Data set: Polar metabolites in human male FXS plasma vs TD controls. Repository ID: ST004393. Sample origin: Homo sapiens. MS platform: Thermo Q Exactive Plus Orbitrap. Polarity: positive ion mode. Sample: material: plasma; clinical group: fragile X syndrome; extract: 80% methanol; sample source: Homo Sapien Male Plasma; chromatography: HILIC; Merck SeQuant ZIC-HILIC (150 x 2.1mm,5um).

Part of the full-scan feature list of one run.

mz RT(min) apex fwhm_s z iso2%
73.077 9.24 7.3e4 45 - -
195.134 9.24 7.1e4 39 - -
119.084 9.24 6.4e4 45 - -
122.086 9.24 4.7e4 14 - -
365.105 9.27 1.1e5 30 - -
571.068 9.27 6.4e4 7 - -
358.218 9.27 6.3e4 32 - -
163.133 9.27 5.2e4 9 - -
249.045 9.29 1.3e5 12 - -
304.027 9.29 1.1e5 12 - -
285.021 9.29 9.6e4 10 - -
88.095 9.29 8.2e4 38 - -
198.124 9.29 6.5e4 48 - -
179.118 9.29 5.3e4 39 - -
169.133 9.29 5.1e4 13 - -
136.076 9.29 4.2e4 9 - -
234.077 9.31 4.1e5 46 - -
294.202 9.31 1.6e5 55 - -
284.995 9.31 1.3e5 13 - -
320.004 9.31 1.2e5 13 - -
129.139 9.31 8.8e4 38 - -
118.082 9.31 8.5e4 69 - -
152.071 9.31 8.3e4 58 - -
235.092 9.31 7.9e4 17 - -
965.546 9.31 7.8e4 10 - -
213.160 9.31 7.0e4 49 - -
245.038 9.31 6.4e4 9 - -
164.128 9.31 6.2e4 38 - -
310.114 9.31 6.0e4 17 - -
171.076 9.31 5.7e4 14 - -
959.437 9.34 2.3e5 13 - -
146.165 9.34 1.8e5 39 - -
268.186 9.34 1.2e5 45 - -
151.983 9.34 8.5e4 9 - -
250.176 9.34 7.8e4 45 - -
72.045 9.34 6.2e4 42 - -
182.165 9.34 6.0e4 33 - -
167.118 9.34 5.3e4 20 - -
238.176 9.34 5.2e4 16 - -
280.186 9.36 3.2e5 42 - -
222.181 9.36 9.5e4 69 - -
155.154 9.36 5.6e4 50 - -
142.123 9.36 4.7e4 9 - -
124.076 9.39 8.8e4 73 - -
259.190 9.39 7.4e4 35 - -
173.092 9.39 6.6e4 45 - -
140.071 9.39 6.5e4 46 - -
111.044 9.39 6.4e4 29 - -
94.065 9.39 6.4e4 45 - -
172.097 9.39 6.0e4 55 - -
138.091 9.39 4.1e4 9 - -
250.051 9.41 3.3e5 49 - -
250.093 9.41 1.6e5 59 - -
89.108 9.41 1.5e5 56 - -
213.123 9.41 1.4e5 104 - -
230.150 9.41 1.2e5 50 - -
165.102 9.41 1.1e5 100 - -
134.081 9.41 8.3e4 62 - -
252.191 9.41 7.0e4 48 - -
193.097 9.41 6.4e4 46 - -
122.006 9.41 5.4e4 23 - -
204.087 9.41 4.6e4 17 - -
177.102 9.43 1.6e5 101 - -
191.187 9.43 1.6e5 48 - -
139.106 9.43 1.1e5 75 - -
183.113 9.43 8.9e4 69 - -
118.134 9.43 7.9e4 43 - -
160.097 9.43 7.0e4 33 - -
326.228 9.43 6.0e4 48 - -
255.155 9.43 5.7e4 48 - -
186.196 9.43 5.6e4 58 - -
965.659 9.43 5.6e4 22 - -
142.026 9.43 5.2e4 7 - -
142.106 9.43 5.0e4 29 - -
144.982 9.46 3.2e5 267 - -
127.123 9.46 1.8e5 88 - -
959.489 9.46 6.9e4 9 - -
73.085 9.46 6.8e4 62 - -
89.071 9.46 6.2e4 55 - -
229.118 9.46 5.3e4 26 - -
112.112 9.46 4.6e4 14 - -
124.041 9.48 1.5e5 29 - -
183.080 9.48 1.2e5 105 - -
241.154 9.48 7.3e4 62 - -
160.181 9.48 7.3e4 36 - -
114.128 9.48 5.3e4 27 - -
71.061 9.48 4.8e4 16 - -
168.069 9.51 2.7e5 65 - -
203.175 9.51 2.3e5 82 - -
195.113 9.51 2.0e5 105 - -
239.106 9.51 1.6e5 55 - -
231.181 9.51 7.9e4 55 - -
222.112 9.51 7.8e4 49 - -
295.150 9.51 5.2e4 16 - -
527.158 9.51 4.9e4 16 - -
759.571 9.51 4.5e4 16 - -
106.100 9.55 1.2e5 101 - -
979.607 9.55 5.8e4 23 - -
128.954 9.58 1.4e5 43 - -
156.113 9.58 1.1e5 71 - -
979.718 9.58 1.0e5 27 - -
276.155 9.58 8.2e4 12 - -
230.140 9.58 7.1e4 63 - -
199.108 9.58 6.8e4 23 - -
167.118 9.58 5.7e4 20 - -
148.108 9.58 5.4e4 12 - -
191.081 9.58 5.0e4 16 - -
209.149 9.60 1.8e5 100 - -
915.787 9.60 1.2e5 13 - -
869.847 9.60 1.0e5 10 - -
182.129 9.60 9.2e4 66 - -
137.984 9.60 5.9e4 20 - -
105.074 9.60 5.1e4 10 - -
225.144 9.60 4.2e4 10 - -
156.042 9.65 1.9e5 43 - -
132.150 9.65 1.6e5 43 - -
119.118 9.65 1.2e5 104 - -
176.118 9.65 1.0e5 78 - -
118.090 9.65 8.4e4 59 - -
156.149 9.65 6.6e4 49 - -
162.102 9.65 6.2e4 38 - -
339.264 9.65 5.4e4 27 - -
87.056 9.65 4.8e4 10 - -
263.087 9.68 2.9e5 35 - -
285.069 9.68 1.3e5 33 - -
136.087 9.68 7.7e4 63 - -
141.121 9.68 7.6e4 66 - -
178.133 9.68 7.1e4 59 - -
239.160 9.68 5.9e4 46 - -
116.127 9.68 5.3e4 17 - -
161.096 9.68 5.3e4 26 - -
214.099 9.68 4.9e4 13 - -
166.046 9.68 4.6e4 19 - -
210.124 9.68 3.8e4 17 - -
105.106 9.70 8.1e4 33 - -
220.133 9.70 4.4e4 14 - -
149.128 9.72 1.0e5 81 - -
105.099 9.72 8.4e4 59 - -
163.112 9.72 7.5e4 56 - -
170.096 9.72 6.4e4 61 - -
89.073 9.72 5.7e4 26 - -
122.077 9.75 4.5e4 22 - -
82.066 9.75 4.0e4 19 - -
979.942 9.77 1.6e5 7 - -
472.009 9.77 7.5e4 13 - -
138.066 9.77 5.4e4 36 - -
310.114 9.77 5.0e4 14 - -
282.202 9.77 4.8e4 7 - -
915.471 9.80 8.1e4 9 - -
966.881 9.80 8.0e4 6 - -
299.087 9.82 1.1e5 12 - -
218.984 9.82 1.0e5 65 - -
142.086 9.82 5.0e4 45 - -
915.523 9.84 7.7e4 10 - -
118.065 9.84 6.3e4 38 - -
156.138 9.84 6.0e4 23 - -
91.095 9.84 5.6e4 7 - -
211.107 9.84 5.2e4 7 - -
248.197 9.84 5.2e4 23 - -
429.979 9.87 1.4e5 27 - -
146.129 9.87 1.2e5 107 - -
908.941 9.87 7.4e4 16 - -
361.019 9.87 5.4e4 6 - -
387.150 9.89 4.2e5 10 1 -
473.010 9.89 8.7e4 17 - -
173.128 9.89 7.3e4 32 - -
114.078 9.89 7.0e4 49 - -
194.093 9.89 6.5e4 30 - -
118.123 9.92 5.8e4 42 - -
339.038 9.94 1.5e5 16 - -
182.084 9.94 7.7e4 16 - -
104.112 9.96 1.3e5 14 - -
104.114 9.96 1.1e5 7 - -
205.155 9.99 2.1e5 16 - -
720.918 9.99 1.5e5 13 - -
203.006 9.99 1.3e5 69 - -
175.144 9.99 9.5e4 48 - -
101.108 9.99 8.6e4 62 - -
119.086 9.99 8.2e4 56 - -
206.025 9.99 7.9e4 16 - -
337.171 10.01 1.4e5 12 - -
484.116 10.01 1.1e5 14 - -
759.912 10.04 2.7e5 17 - -
295.150 10.04 1.8e5 12 - -
739.411 10.04 1.5e5 17 - -
309.165 10.06 1.0e5 7 - -
721.071 10.08 2.8e5 13 - -
851.716 10.08 1.4e5 14 - -
878.364 10.08 1.2e5 19 - -
801.902 10.08 8.1e4 12 - -
781.021 10.11 2.4e5 14 - -
803.163 10.11 1.3e5 16 - -
803.277 10.16 2.7e5 16 - -
781.049 10.18 2.8e5 17 - -
147.076 10.20 4.3e5 6 - -
780.909 10.20 1.9e5 23 - -
758.260 10.20 1.5e5 22 - -
449.077 10.20 1.4e5 10 - -
142.948 10.20 9.9e4 69 - -
223.165 10.20 8.7e4 10 - -
780.470 10.20 8.0e4 9 - -
758.568 10.23 1.6e5 20 - -
759.753 10.23 1.5e5 10 - -
780.993 10.25 2.9e5 14 - -
826.903 10.25 2.2e5 22 - -
759.856 10.25 1.7e5 32 - -
120.102 10.25 1.1e5 88 - -
739.782 10.28 2.5e5 10 - -
370.073 10.30 2.4e5 12 - -
780.967 10.35 2.3e5 9 - -
778.851 10.35 1.8e5 7 - -
738.304 10.35 1.3e5 13 - -
201.984 10.35 9.9e4 9 - -
125.107 10.35 6.8e4 6 - -
780.824 10.37 3.5e5 6 - -
88.079 10.37 7.4e4 10 - -
220.925 10.40 1.3e5 72 - -
304.161 10.42 1.6e5 9 - -
803.251 10.44 2.3e5 13 - -
906.726 10.44 1.5e5 10 - -
156.113 10.44 9.6e4 9 - -
878.456 10.47 2.3e5 12 - -
760.586 10.47 2.1e5 9 - -
276.155 10.49 1.3e5 9 - -
268.186 10.49 1.1e5 35 - -
118.091 10.49 7.4e4 25 - -
759.913 10.52 2.1e5 13 - -
851.841 10.54 2.2e5 9 - -
134.118 10.54 2.0e5 19 - -
223.165 10.54 8.7e4 19 - -
193.155 10.56 8.8e4 14 - -
780.853 10.59 1.6e5 7 - -
739.756 10.59 1.1e5 9 - -
136.087 10.59 6.3e4 14 - -
158.129 10.61 1.6e5 40 - -
298.197 10.61 8.7e4 13 - -
119.086 10.66 7.6e4 58 - -
183.113 10.66 5.9e4 65 - -
760.583 10.71 8.2e4 25 - -
149.128 10.71 7.3e4 9 - -
315.079 10.76 4.0e5 17 - -
759.884 10.76 1.3e5 13 - -
164.920 10.76 9.9e4 19 - -
194.129 10.76 8.1e4 75 - -
212.212 10.76 6.9e4 10 - -
159.076 10.76 6.4e4 10 - -
182.165 10.76 5.7e4 19 - -
781.021 10.78 1.7e5 13 - -
239.106 10.78 9.6e4 49 - -
212.139 10.78 9.5e4 77 - -
165.102 10.78 7.9e4 71 - -
222.116 10.80 1.2e5 27 - -
224.979 10.80 6.5e4 14 - -
160.060 10.83 1.6e5 12 - -
202.997 10.83 1.1e5 16 - -
262.888 10.83 9.3e4 13 - -
873.670 10.83 8.1e4 12 - -
339.264 10.83 6.0e4 32 - -
142.938 10.85 1.9e5 19 - -
703.574 10.85 1.6e5 17 - -
218.975 10.88 1.1e5 16 - -
786.599 10.88 9.9e4 22 - -
189.123 10.88 5.6e4 40 - -
164.092 10.88 5.1e4 32 - -
213.123 10.90 8.9e4 75 - -
185.092 10.90 6.2e4 35 - -
250.093 10.92 1.1e5 106 - -
260.001 10.92 6.9e4 10 - -
230.150 10.92 6.6e4 56 - -
176.118 10.92 6.4e4 20 - -
214.099 10.92 5.5e4 10 - -
180.087 10.95 5.0e4 12 - -
249.144 10.97 5.4e4 27 - -
153.066 10.97 5.1e4 9 - -
118.091 11.00 5.7e4 23 - -
297.057 11.02 7.6e4 10 - -
166.064 11.02 6.1e4 91 - -
136.087 11.02 5.1e4 26 - -
182.129 11.05 5.6e4 30 - -
164.128 11.07 5.7e4 33 - -
366.139 11.07 5.2e4 19 - -
657.234 11.09 1.7e5 36 - -
236.998 11.09 1.4e5 13 - -
256.030 11.09 1.0e5 16 - -
127.087 11.12 4.3e5 10 - -
969.974 11.14 9.8e4 13 - -
241.154 11.14 5.8e4 48 - -
178.134 11.14 5.2e4 7 - -
292.102 11.17 7.9e4 23 - -
658.238 11.17 6.3e4 14 - -
137.984 11.17 4.7e4 9 - -
274.092 11.19 1.6e5 32 - -
118.123 11.19 5.0e4 20 - -
165.113 11.21 5.2e4 26 - -
417.377 11.21 4.7e4 6 - -
158.165 11.21 4.4e4 14 - -
105.106 11.24 5.8e4 16 - -
203.006 11.26 9.6e4 82 - -
122.006 11.26 6.9e4 7 - -
118.091 11.29 6.6e4 39 - -
101.071 11.29 6.1e4 104 - -
107.061 11.29 5.5e4 35 - -
166.046 11.29 5.4e4 33 - -
131.082 11.31 6.4e4 26 - -
114.128 11.33 4.9e4 14 - -
126.103 11.36 3.2e5 124 - -
154.086 11.36 6.5e4 14 - -
156.149 11.36 6.3e4 23 - -
160.097 11.36 6.3e4 30 - -
204.087 11.36 5.6e4 23 - -
123.092 11.36 4.9e4 17 - -
803.221 11.38 1.0e5 29 - -
105.099 11.38 9.3e4 133 - -
247.106 11.38 6.7e4 100 - -
118.083 11.38 5.5e4 45 - -
312.212 11.41 1.9e5 130 - -
119.085 11.41 8.8e4 22 - -
250.176 11.41 6.8e4 33 - -
298.197 11.43 1.5e5 52 - -
177.087 11.45 2.6e5 19 - -
191.139 11.45 2.4e5 14 - -
177.061 11.45 1.7e5 19 - -
196.093 11.45 1.2e5 19 - -
176.139 11.45 6.2e4 45 - -
195.059 11.45 5.8e4 12 - -
339.264 11.45 5.3e4 12 - -
255.155 11.48 6.6e4 27 - -
212.071 11.48 6.5e4 17 - -
94.066 11.48 5.0e4 17 - -
188.139 11.48 4.9e4 13 - -
136.087 11.50 5.0e4 29 - -
250.051 11.55 2.0e5 39 - -
239.106 11.55 1.2e5 19 - -
139.106 11.55 7.3e4 49 - -
118.123 11.55 5.4e4 13 - -
292.187 11.58 5.7e4 14 - -
231.181 11.58 5.5e4 33 - -
739.941 11.60 9.6e4 10 - -
193.134 11.60 6.0e4 17 - -
124.041 11.62 1.9e5 149 - -
131.162 11.62 6.5e4 109 - -
129.139 11.62 5.3e4 28 - -
165.113 11.62 4.5e4 12 - -
159.076 11.62 4.4e4 6 - -
780.992 11.65 1.0e5 9 - -
739.201 11.65 7.9e4 14 - -
138.066 11.65 4.5e4 9 - -
189.135 11.67 2.0e5 23 - -
105.106 11.67 9.2e4 43 - -
137.984 11.67 5.6e4 19 - -
199.108 11.67 5.3e4 26 - -
141.122 11.70 4.9e4 16 - -
966.492 11.72 7.3e4 12 - -
111.044 11.72 5.6e4 33 - -
375.937 11.72 4.7e4 16 - -
160.097 11.74 6.8e4 17 - -
139.106 11.74 5.7e4 7 - -
164.092 11.74 5.1e4 16 - -
966.608 11.77 1.3e5 25 - -
118.090 11.77 6.8e4 65 - -
105.045 11.77 5.5e4 14 - -
156.149 11.79 6.8e4 111 - -
119.085 11.82 7.1e4 17 - -
144.102 11.84 9.5e4 41 - -
154.086 11.84 5.8e4 43 - -
259.190 11.84 4.7e4 16 - -
188.139 11.84 4.7e4 14 - -
966.381 11.86 9.4e4 16 - -
739.913 11.86 8.0e4 9 - -
114.078 11.89 5.2e4 12 - -
218.984 11.91 8.0e4 87 - -
185.092 11.91 7.0e4 91 - -
112.095 11.91 4.4e4 13 - -
127.087 11.96 4.5e5 7 - -
159.076 11.96 5.2e4 14 - -
142.086 11.99 6.8e4 62 - -
105.106 12.03 7.8e4 10 - -
72.045 12.06 5.2e4 16 - -
122.006 12.08 5.8e4 45 - -
137.984 12.08 5.6e4 19 - -
105.045 12.08 5.4e4 19 - -
142.948 12.11 9.4e4 87 - -
118.083 12.11 5.8e4 9 - -
230.140 12.11 5.7e4 41 - -
166.046 12.13 6.2e4 51 - -
194.129 12.13 5.0e4 23 - -
966.273 12.15 1.1e5 13 3 -
230.150 12.15 6.6e4 20 - -
139.106 12.15 6.3e4 28 - -
311.945 12.15 6.1e4 36 - -
165.102 12.15 5.1e4 22 - -
197.017 12.18 6.4e4 17 - -
231.134 12.18 6.3e4 95 - -
220.925 12.23 1.1e5 181 - -
915.787 12.23 1.0e5 17 - -
241.154 12.23 5.7e4 35 - -
141.121 12.23 5.0e4 14 - -
160.076 12.23 4.9e4 12 - -
239.160 12.23 4.3e4 16 - -
915.733 12.25 1.4e5 28 - -
